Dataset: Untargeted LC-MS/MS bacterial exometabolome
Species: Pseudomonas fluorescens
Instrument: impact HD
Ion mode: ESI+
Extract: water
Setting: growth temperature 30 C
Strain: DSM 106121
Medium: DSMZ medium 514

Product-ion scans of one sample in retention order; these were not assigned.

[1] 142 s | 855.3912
215.113: 20% | 288.100: 41% | 345.128: 34% | 511.245: 24% | 513.227: 61% | 514.230: 14% | 568.272: 38% | 570.251: 55% | 669.322: 20% | 855.392: 100%

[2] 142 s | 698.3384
127.048: 14% | 155.047: 21% | 171.045: 21% | 215.114: 27% | 318.114: 22% | 415.173: 70% | 416.176: 14% | 472.199: 20% | 585.250: 39% | 698.339: 100%

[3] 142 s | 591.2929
110.029: 23% | 185.063: 24% | 223.131: 42% | 235.069: 28% | 242.091: 34% | 332.131: 100% | 333.135: 22% | 388.172: 78% | 424.710: 22% | 591.294: 51%

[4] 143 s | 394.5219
70.013: 27% | 83.996: 25% | 102.011: 19% | 110.029: 72% | 130.011: 34% | 148.025: 42% | 178.104: 21% | 223.131: 65% | 245.092: 100% | 251.128: 30%

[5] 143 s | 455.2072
70.013: 19% | 83.996: 7% | 167.049: 11% | 169.102: 6% | 173.061: 6% | 195.048: 7% | 213.061: 7% | 215.114: 100% | 216.116: 15% | 286.122: 4%

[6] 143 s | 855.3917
215.114: 21% | 288.101: 32% | 345.126: 30% | 511.247: 30% | 513.227: 58% | 568.270: 38% | 570.250: 62% | 571.256: 18% | 669.323: 20% | 855.392: 100%

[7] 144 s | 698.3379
127.047: 22% | 155.048: 27% | 171.044: 24% | 189.058: 17% | 215.113: 28% | 318.113: 31% | 415.173: 71% | 472.199: 27% | 585.253: 40% | 698.339: 100%

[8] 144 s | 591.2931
171.044: 29% | 223.129: 18% | 242.090: 49% | 251.127: 15% | 313.135: 32% | 318.116: 20% | 332.131: 43% | 388.172: 100% | 389.176: 21% | 591.290: 18%

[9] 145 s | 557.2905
70.013: 8% | 127.047: 23% | 129.064: 21% | 155.047: 36% | 157.063: 18% | 245.091: 100% | 246.093: 13% | 302.118: 55% | 303.121: 9% | 401.193: 12%

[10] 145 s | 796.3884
155.047: 13% | 187.078: 14% | 357.163: 23% | 440.206: 13% | 454.223: 100% | 455.225: 26% | 511.247: 37% | 610.285: 14% | 640.293: 11% | 796.390: 60%

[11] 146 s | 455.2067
70.013: 17% | 167.050: 8% | 169.102: 8% | 173.062: 7% | 189.059: 13% | 195.048: 7% | 213.060: 6% | 215.114: 100% | 216.116: 12% | 286.122: 6%

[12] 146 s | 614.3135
127.048: 20% | 129.063: 16% | 155.047: 57% | 157.063: 23% | 187.042: 16% | 227.078: 22% | 284.105: 35% | 302.118: 100% | 359.144: 75% | 458.218: 23%

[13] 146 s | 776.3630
127.048: 22% | 155.047: 35% | 187.078: 87% | 244.108: 70% | 288.137: 21% | 412.210: 25% | 582.287: 29% | 679.341: 26% | 736.362: 18% | 776.363: 100%

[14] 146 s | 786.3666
171.044: 26% | 187.079: 18% | 215.115: 23% | 242.091: 23% | 260.104: 44% | 286.084: 20% | 414.154: 22% | 499.243: 21% | 527.241: 44% | 786.367: 100%

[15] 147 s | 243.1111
83.996: 100% | 85.000: 5% | 86.048: 54% | 98.930: 11% | 116.944: 7% | 132.064: 22% | 134.961: 5% | 152.071: 4% | 152.971: 4% | 197.100: 8%

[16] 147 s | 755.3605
171.044: 18% | 268.108: 8% | 318.113: 15% | 415.173: 74% | 416.177: 16% | 472.197: 7% | 585.250: 100% | 586.253: 29% | 587.254: 6% | 755.360: 18%

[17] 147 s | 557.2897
70.012: 12% | 127.047: 27% | 129.064: 24% | 155.047: 41% | 157.064: 21% | 217.092: 10% | 245.091: 100% | 246.095: 12% | 302.118: 59% | 401.196: 13%

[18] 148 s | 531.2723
155.047: 32% | 157.064: 25% | 171.045: 74% | 201.096: 100% | 229.095: 59% | 229.130: 58% | 270.125: 42% | 284.142: 25% | 286.122: 87% | 416.207: 26%

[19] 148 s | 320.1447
70.012: 100% | 83.994: 20% | 86.048: 26% | 120.041: 39% | 127.047: 94% | 132.064: 17% | 143.045: 22% | 155.049: 28% | 171.044: 20% | 263.120: 35%

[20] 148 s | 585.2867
70.013: 13% | 127.047: 17% | 155.047: 32% | 171.044: 24% | 183.120: 15% | 229.130: 96% | 245.092: 28% | 286.157: 34% | 399.214: 100% | 400.218: 22%

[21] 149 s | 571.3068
70.013: 6% | 133.023: 6% | 197.100: 6% | 213.061: 12% | 215.113: 45% | 216.117: 6% | 230.090: 100% | 231.093: 13% | 243.111: 23% | 329.168: 6%

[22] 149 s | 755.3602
171.044: 21% | 187.079: 17% | 268.108: 12% | 300.100: 12% | 318.115: 17% | 415.174: 77% | 416.175: 16% | 585.250: 100% | 586.252: 28% | 755.364: 15%

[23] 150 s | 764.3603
155.046: 7% | 171.045: 11% | 187.077: 12% | 260.103: 100% | 261.107: 14% | 300.101: 8% | 565.222: 7% | 692.331: 10% | 692.835: 7% | 764.361: 15%

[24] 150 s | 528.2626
70.012: 17% | 86.012: 18% | 127.047: 35% | 155.047: 51% | 171.045: 32% | 225.063: 34% | 229.131: 100% | 270.126: 22% | 286.158: 56% | 399.212: 19%

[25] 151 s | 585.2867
155.048: 12% | 171.044: 20% | 189.058: 10% | 229.131: 100% | 230.134: 13% | 268.109: 8% | 286.122: 11% | 286.158: 27% | 399.214: 88% | 400.217: 22%

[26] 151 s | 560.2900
70.013: 10% | 86.049: 9% | 169.102: 17% | 197.101: 16% | 203.075: 47% | 217.057: 8% | 217.093: 100% | 218.094: 9% | 231.073: 58% | 314.192: 13%

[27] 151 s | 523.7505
70.012: 12% | 110.028: 8% | 129.063: 12% | 133.022: 9% | 217.093: 100% | 218.095: 8% | 229.132: 10% | 244.070: 10% | 244.109: 9% | 286.159: 8%

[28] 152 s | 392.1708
70.013: 54% | 83.996: 21% | 102.011: 13% | 110.028: 12% | 120.040: 71% | 166.054: 33% | 181.067: 92% | 209.066: 40% | 245.092: 100% | 263.119: 44%

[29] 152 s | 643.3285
187.042: 35% | 189.058: 100% | 255.111: 27% | 284.106: 72% | 286.120: 25% | 343.150: 55% | 397.200: 31% | 428.241: 42% | 456.240: 53% | 643.331: 30%

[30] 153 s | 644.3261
187.042: 39% | 189.058: 100% | 255.112: 22% | 260.103: 23% | 284.105: 20% | 286.122: 22% | 343.148: 54% | 357.164: 21% | 428.243: 42% | 456.239: 35%

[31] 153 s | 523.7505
70.013: 13% | 86.049: 19% | 110.028: 46% | 155.048: 15% | 217.093: 100% | 227.090: 33% | 229.131: 17% | 244.107: 27% | 286.157: 13% | 436.172: 12%

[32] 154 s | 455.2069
70.013: 19% | 83.996: 22% | 102.011: 28% | 118.045: 14% | 181.067: 100% | 182.071: 11% | 183.083: 60% | 209.066: 52% | 229.095: 48% | 338.121: 13%

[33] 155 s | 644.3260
187.043: 43% | 189.058: 100% | 212.077: 31% | 255.113: 23% | 286.122: 21% | 327.152: 25% | 343.148: 53% | 357.165: 20% | 428.243: 42% | 456.238: 32%

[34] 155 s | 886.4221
324.142: 26% | 341.168: 33% | 584.302: 48% | 640.332: 37% | 653.316: 23% | 670.341: 100% | 671.341: 50% | 883.460: 62% | 884.463: 32% | 886.425: 32%

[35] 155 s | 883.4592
324.141: 23% | 341.168: 28% | 541.259: 22% | 584.303: 50% | 640.331: 47% | 653.317: 17% | 670.343: 100% | 671.341: 25% | 697.354: 21% | 883.460: 82%

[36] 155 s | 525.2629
70.013: 7% | 86.049: 8% | 110.028: 8% | 127.047: 7% | 147.041: 32% | 155.047: 8% | 227.080: 12% | 229.131: 10% | 244.107: 100% | 245.109: 15%

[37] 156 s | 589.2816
171.044: 46% | 187.078: 58% | 226.094: 96% | 227.097: 50% | 270.125: 34% | 355.149: 31% | 356.152: 39% | 472.234: 29% | 473.237: 100% | 586.327: 83%

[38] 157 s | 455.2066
70.013: 16% | 83.996: 16% | 102.011: 32% | 118.046: 12% | 181.067: 100% | 182.070: 9% | 183.083: 54% | 209.066: 51% | 229.094: 46% | 338.120: 10%

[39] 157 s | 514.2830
155.048: 68% | 169.102: 15% | 187.041: 18% | 197.100: 20% | 243.111: 24% | 256.108: 17% | 284.106: 100% | 415.210: 71% | 416.213: 15% | 514.285: 28%

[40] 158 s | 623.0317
331.939: 7% | 393.960: 12% | 413.967: 10% | 415.963: 7% | 455.981: 12% | 475.988: 16% | 477.985: 26% | 540.003: 73% | 558.015: 26% | 623.032: 100%

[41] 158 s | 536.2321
70.013: 36% | 157.063: 65% | 159.043: 31% | 166.054: 21% | 167.050: 9% | 185.062: 69% | 187.041: 9% | 253.097: 58% | 350.158: 100% | 351.161: 21%

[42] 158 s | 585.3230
183.120: 22% | 198.096: 30% | 211.118: 21% | 226.094: 100% | 339.189: 25% | 355.148: 31% | 357.164: 24% | 472.233: 58% | 486.251: 32% | 585.324: 66%

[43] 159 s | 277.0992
70.013: 9% | 83.996: 24% | 98.930: 9% | 103.011: 8% | 120.040: 100% | 121.043: 10% | 166.054: 13% | 169.102: 5% | 183.119: 9% | 211.119: 6%

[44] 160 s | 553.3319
70.013: 5% | 147.041: 20% | 183.119: 15% | 211.118: 26% | 227.079: 7% | 244.107: 100% | 245.109: 12% | 310.196: 5% | 553.332: 11%

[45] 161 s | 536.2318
70.013: 28% | 157.063: 49% | 159.043: 33% | 166.054: 16% | 167.052: 13% | 185.062: 62% | 186.067: 12% | 253.097: 52% | 350.159: 100% | 351.162: 22%

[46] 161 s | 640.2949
185.062: 25% | 217.056: 25% | 253.097: 17% | 288.101: 14% | 350.158: 100% | 351.160: 21% | 415.174: 10% | 421.199: 18% | 585.252: 15% | 637.284: 10%

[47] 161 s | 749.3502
242.090: 20% | 260.102: 20% | 318.131: 17% | 357.126: 32% | 361.173: 23% | 504.204: 18% | 602.279: 29% | 632.303: 20% | 660.302: 18% | 749.351: 100%

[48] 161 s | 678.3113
120.040: 25% | 171.045: 38% | 242.091: 52% | 318.127: 29% | 357.127: 48% | 389.170: 25% | 504.203: 27% | 531.239: 79% | 532.238: 33% | 678.311: 100%

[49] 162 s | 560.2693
70.013: 7% | 120.040: 12% | 141.065: 28% | 169.065: 37% | 217.108: 7% | 245.091: 100% | 246.095: 13% | 316.150: 8% | 392.172: 9% | 560.270: 12%

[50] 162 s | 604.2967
159.043: 51% | 171.044: 39% | 227.078: 36% | 244.143: 48% | 261.101: 49% | 286.085: 72% | 326.157: 39% | 414.226: 100% | 508.753: 55% | 509.255: 37%

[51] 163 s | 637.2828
157.065: 16% | 171.045: 20% | 185.063: 35% | 217.056: 39% | 253.097: 26% | 350.158: 100% | 351.160: 19% | 421.200: 19% | 472.234: 15% | 612.310: 14%

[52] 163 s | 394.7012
83.996: 41% | 86.048: 71% | 102.011: 65% | 132.064: 100% | 197.102: 55% | 241.105: 81% | 243.112: 48% | 258.135: 42% | 286.133: 86% | 371.229: 94%

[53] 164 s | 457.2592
70.013: 27% | 72.029: 15% | 169.102: 51% | 181.067: 100% | 197.101: 23% | 199.080: 43% | 209.066: 65% | 227.078: 16% | 231.147: 24% | 328.209: 12%

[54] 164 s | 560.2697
70.013: 8% | 120.040: 14% | 141.065: 26% | 169.065: 40% | 217.109: 9% | 245.091: 100% | 246.094: 12% | 316.150: 9% | 392.171: 10% | 560.271: 12%

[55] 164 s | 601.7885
86.012: 14% | 159.043: 36% | 171.045: 17% | 187.042: 17% | 244.143: 15% | 286.085: 41% | 414.225: 56% | 508.753: 100% | 509.254: 62% | 509.756: 17%

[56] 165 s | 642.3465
115.045: 11% | 198.096: 21% | 226.094: 83% | 227.096: 10% | 355.149: 41% | 357.165: 14% | 375.176: 12% | 455.208: 16% | 472.234: 100% | 473.238: 25%

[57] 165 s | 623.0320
393.960: 12% | 413.967: 9% | 415.964: 10% | 455.979: 14% | 475.987: 19% | 477.983: 28% | 540.003: 75% | 541.003: 8% | 558.013: 26% | 623.032: 100%

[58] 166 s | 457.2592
70.013: 33% | 72.029: 18% | 169.101: 58% | 181.067: 100% | 197.101: 25% | 199.080: 48% | 209.066: 74% | 227.078: 17% | 231.146: 26% | 280.147: 14%

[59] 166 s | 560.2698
70.013: 8% | 120.040: 11% | 141.066: 27% | 169.065: 39% | 217.108: 7% | 245.091: 100% | 246.094: 11% | 316.150: 7% | 392.172: 9% | 560.270: 9%

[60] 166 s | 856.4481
186.094: 9% | 284.106: 49% | 369.201: 17% | 397.198: 49% | 398.200: 11% | 496.272: 24% | 610.320: 13% | 643.331: 100% | 644.334: 36% | 856.450: 19%
